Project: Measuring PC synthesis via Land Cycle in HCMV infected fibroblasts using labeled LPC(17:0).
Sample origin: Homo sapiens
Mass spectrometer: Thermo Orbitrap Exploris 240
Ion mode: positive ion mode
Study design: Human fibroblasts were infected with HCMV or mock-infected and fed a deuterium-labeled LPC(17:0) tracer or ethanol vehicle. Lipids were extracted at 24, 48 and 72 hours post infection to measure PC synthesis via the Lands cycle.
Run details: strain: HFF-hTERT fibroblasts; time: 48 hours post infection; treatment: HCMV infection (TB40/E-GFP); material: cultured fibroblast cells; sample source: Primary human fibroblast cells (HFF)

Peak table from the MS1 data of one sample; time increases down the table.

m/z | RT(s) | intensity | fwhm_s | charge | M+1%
513.843 | 1345 | 6.4e4 | 3 | - | -
513.843 | 1354 | 9.5e4 | 3 | - | -
379.014 | 1362 | 6.8e4 | 7 | - | -
478.316 | 1392 | 1.3e5 | 3 | - | -
558.421 | 1392 | 1.1e5 | 6 | - | -
616.463 | 1392 | 7.3e4 | 4 | - | -
285.298 | 1392 | 6.9e4 | 3 | - | -
350.892 | 1414 | 6.5e4 | 77 | - | -
288.922 | 1414 | 1.1e5 | 49 | - | -
214.918 | 1415 | 7.3e4 | 76 | - | -
282.905 | 1424 | 6.7e4 | 77 | - | -
284.295 | 1432 | 2.4e5 | 3 | - | -
209.117 | 1553 | 7.7e4 | 79 | - | -
209.117 | 1581 | 1.2e5 | 12 | - | -
274.274 | 1587 | 1.5e5 | 12 | 1 | 23
436.269 | 1588 | 3.0e5 | 89 | - | -
377.215 | 1588 | 1.1e5 | 88 | - | -
419.243 | 1588 | 8.1e4 | 20 | - | -
489.225 | 1589 | 2.2e5 | 84 | - | -
464.264 | 1589 | 7.3e4 | 29 | 1 | 36
484.269 | 1590 | 3.2e5 | 20 | 1 | 27
221.117 | 1592 | 1.0e5 | 18 | - | -
720.410 | 1592 | 6.1e4 | 9 | 1 | 45
423.214 | 1593 | 2.3e5 | 81 | - | -
277.180 | 1593 | 7.5e4 | 27 | - | -
302.305 | 1594 | 6.8e4 | 12 | - | -
309.206 | 1594 | 6.5e4 | 15 | - | -
528.410 | 1595 | 1.4e5 | 24 | - | -
562.410 | 1595 | 6.5e4 | 14 | - | -
558.421 | 1595 | 6.4e4 | 18 | - | -
550.352 | 1595 | 6.4e4 | 21 | - | -
418.259 | 1595 | 3.1e5 | 77 | 1 | 36
251.164 | 1595 | 9.0e4 | 22 | - | -
448.269 | 1595 | 7.3e4 | 18 | - | -
760.462 | 1595 | 6.6e4 | 11 | - | -
725.365 | 1595 | 6.3e4 | 8 | - | -
478.316 | 1596 | 3.9e5 | 17 | 1 | 28
209.117 | 1596 | 2.9e5 | 90 | 1 | 20
660.489 | 1596 | 1.4e5 | 12 | 1 | 32
471.214 | 1596 | 1.3e5 | 25 | 1 | 40
